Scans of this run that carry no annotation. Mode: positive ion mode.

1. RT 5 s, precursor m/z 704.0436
644.012 999
602.025 155
645.013 97
603.018 55
646.010 54
622.025 47

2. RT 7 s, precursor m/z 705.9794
644.010 999
705.981 337
645.008 157
602.017 91
685.978 45

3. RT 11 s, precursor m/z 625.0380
622.029 999
623.032 184
540.006 104

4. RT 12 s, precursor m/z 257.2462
158.927 999
140.917 664
214.919 291
84.960 189
176.938 189
234.962 162
170.929 159
186.923 148
204.935 122
198.938 96
216.948 85
250.938 81
232.926 74
162.919 68
194.951 57
200.933 57
199.943 50
172.936 44
217.954 43

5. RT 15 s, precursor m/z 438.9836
403.008 999
381.022 252
80.948 145
404.009 100
199.990 94
164.930 89
198.862 87
140.904 80
255.032 70
138.905 56
196.865 42

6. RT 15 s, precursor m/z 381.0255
203.052 999
80.947 515
199.990 475
381.023 368
164.929 242
323.020 189
255.032 187
82.944 171
269.047 132
138.905 104
196.865 91
198.861 85
207.012 72
226.006 66
191.040 63
214.894 52
162.051 51
204.055 46
135.000 46
216.887 45
337.037 45
98.918 45
206.894 45

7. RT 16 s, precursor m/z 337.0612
337.061 999
279.056 720
204.024 637
132.002 467
146.018 370
203.076 352
175.045 225
178.008 215
233.051 193
261.046 161
138.052 134
217.055 123
160.033 86
247.066 83
221.050 80
235.066 77
189.060 70
221.086 64
280.059 54
164.029 46
182.042 38
134.018 38
103.985 35
203.040 35
190.007 35
293.072 32

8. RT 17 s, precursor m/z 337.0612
337.062 999
204.024 850
279.057 831
132.002 549
146.018 408
203.076 294
175.045 271
178.008 243
233.049 183
138.052 167
221.050 127
189.060 122
261.045 109
235.065 88
217.053 85
280.059 79
182.043 72
164.028 64
191.077 63
247.064 63
205.029 54
221.087 53
317.055 53
103.984 50
160.032 49
174.013 44
134.017 42
203.042 39

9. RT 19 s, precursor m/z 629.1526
337.061 999
338.064 136
315.080 110

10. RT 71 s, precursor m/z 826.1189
622.029 999
188.070 311
623.031 149
205.097 131
189.073 43

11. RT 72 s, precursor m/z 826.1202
622.029 999
188.070 332
623.034 141
205.097 130
189.072 49

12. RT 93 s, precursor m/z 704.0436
644.010 999
645.010 130
602.021 120
622.020 54
657.973 44
646.026 43

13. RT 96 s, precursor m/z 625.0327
622.029 999
623.031 180
540.006 103
477.989 42

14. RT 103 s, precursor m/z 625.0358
622.029 999
623.032 176
540.006 113
477.990 40

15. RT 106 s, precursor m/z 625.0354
622.029 999
623.031 179
540.006 111
477.990 42

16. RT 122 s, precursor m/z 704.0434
644.010 999
645.018 140
602.022 92
685.972 59
646.024 48

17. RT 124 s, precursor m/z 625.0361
622.029 999
623.031 183
540.005 113
477.989 40

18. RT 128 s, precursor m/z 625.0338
622.028 999
623.031 182
540.005 114
477.989 42

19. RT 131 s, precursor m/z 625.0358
622.029 999
623.032 183
540.007 111
477.989 46

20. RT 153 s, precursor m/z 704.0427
644.009 999
645.020 140
602.027 113

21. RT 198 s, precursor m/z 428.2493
368.217 999
322.211 403
323.217 149
110.071 130
369.226 125
277.189 102
301.071 48
152.072 47
324.229 46

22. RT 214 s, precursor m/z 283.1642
225.967 999
223.970 892
143.073 569
117.057 479
169.050 216
158.083 206
145.053 195
265.979 176
267.978 143
130.064 117
224.974 88
144.045 83
237.005 83
222.983 70
197.974 60
238.998 60
187.066 59
283.164 57
226.972 55
266.985 53
131.069 49
118.061 46
141.058 45
195.977 43

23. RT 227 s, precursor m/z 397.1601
397.159 999
361.179 68
140.066 19
303.186 12

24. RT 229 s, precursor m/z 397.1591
397.158 999
361.181 123
234.146 23
169.082 20

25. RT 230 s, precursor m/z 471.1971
471.196 999
435.219 83
156.074 77
353.088 34
436.224 24
108.043 24
318.066 14
259.118 14
113.019 11
305.157 11
254.101 10
286.090 10
311.080 9
156.011 8
236.028 8
218.025 7
319.069 6
198.023 6
85.029 6
134.062 6
304.143 6
245.104 6

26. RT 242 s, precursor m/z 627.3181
624.035 999
627.320 206
625.037 168
542.016 104
541.007 45

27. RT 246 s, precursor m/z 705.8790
702.399 999
703.399 595
644.009 493
173.129 60
602.018 55

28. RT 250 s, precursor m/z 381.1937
381.194 999
379.144 989
331.211 500
270.112 480
313.201 470
120.080 407
233.073 398
218.100 383
161.065 373

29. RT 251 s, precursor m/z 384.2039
384.204 999
381.696 134
133.086 102
313.199 99
295.192 70

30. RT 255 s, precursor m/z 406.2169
406.215 999
246.184 89
264.196 89
89.061 54
404.224 54
218.192 53

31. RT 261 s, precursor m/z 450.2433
450.243 999
447.736 77
217.079 42
448.234 32
447.231 31
133.087 18

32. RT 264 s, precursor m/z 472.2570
472.257 999
469.246 72
218.097 23
144.074 22
469.755 20

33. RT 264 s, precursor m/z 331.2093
331.209 999
329.192 136
241.098 124
283.109 46
255.120 37
227.118 33
213.101 29
128.068 28
229.100 28
285.126 27

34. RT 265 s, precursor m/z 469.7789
165.089 999
184.073 913
251.080 780

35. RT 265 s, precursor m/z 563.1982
563.199 999
527.219 101
389.231 48

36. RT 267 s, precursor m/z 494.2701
494.270 999
491.159 608
332.223 192
492.163 186
320.134 100
193.029 50
177.109 39

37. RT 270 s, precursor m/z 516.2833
516.283 999
333.071 28
144.075 28
342.113 22
133.086 18
458.268 16

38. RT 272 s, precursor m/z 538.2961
538.295 999
363.250 52
166.087 29
536.282 23
535.292 22
345.236 18
301.234 18

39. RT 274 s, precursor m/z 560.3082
560.309 999
387.214 28
557.798 13
557.297 10
221.138 10
369.139 8

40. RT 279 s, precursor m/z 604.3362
604.334 999
601.325 31

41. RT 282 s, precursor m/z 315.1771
315.178 999
149.059 136
227.117 53
135.001 46
163.113 46

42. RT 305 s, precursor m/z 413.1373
142.938 999
253.192 110
213.162 101
144.938 52
197.131 51
80.949 50
413.141 48
157.099 46
160.948 40
331.220 40

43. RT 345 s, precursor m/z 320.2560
320.258 999
302.248 883
303.252 245
274.254 236
191.166 58
95.088 55
106.068 53
216.173 52

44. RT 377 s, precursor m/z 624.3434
622.029 999
540.007 112
477.989 43

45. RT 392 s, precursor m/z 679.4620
679.463 999
677.354 71
333.174 53

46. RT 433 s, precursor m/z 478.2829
478.283 999
461.200 208
462.206 111
121.065 74
133.085 74
124.936 61
165.130 55
475.279 53

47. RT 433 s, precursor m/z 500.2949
500.297 999
467.295 224
497.291 84
89.062 47
143.084 45

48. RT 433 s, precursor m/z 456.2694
456.269 999
453.258 171
337.276 125
195.001 125
453.764 109
359.255 81
439.221 78
171.116 67
81.068 66
121.063 64
107.085 59
199.146 50
454.257 50
419.219 46

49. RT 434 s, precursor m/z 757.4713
757.471 999

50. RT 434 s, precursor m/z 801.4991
801.498 999

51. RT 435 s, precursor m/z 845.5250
845.524 999
713.446 18

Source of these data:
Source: Homo sapiens
Acquired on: maXis
Preparation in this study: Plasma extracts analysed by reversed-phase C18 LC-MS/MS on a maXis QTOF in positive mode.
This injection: material: blood plasma; method: C18 reversed phase, positive mode, maXis QTOF
Dataset: ONR - Human-Plasma - QTOF
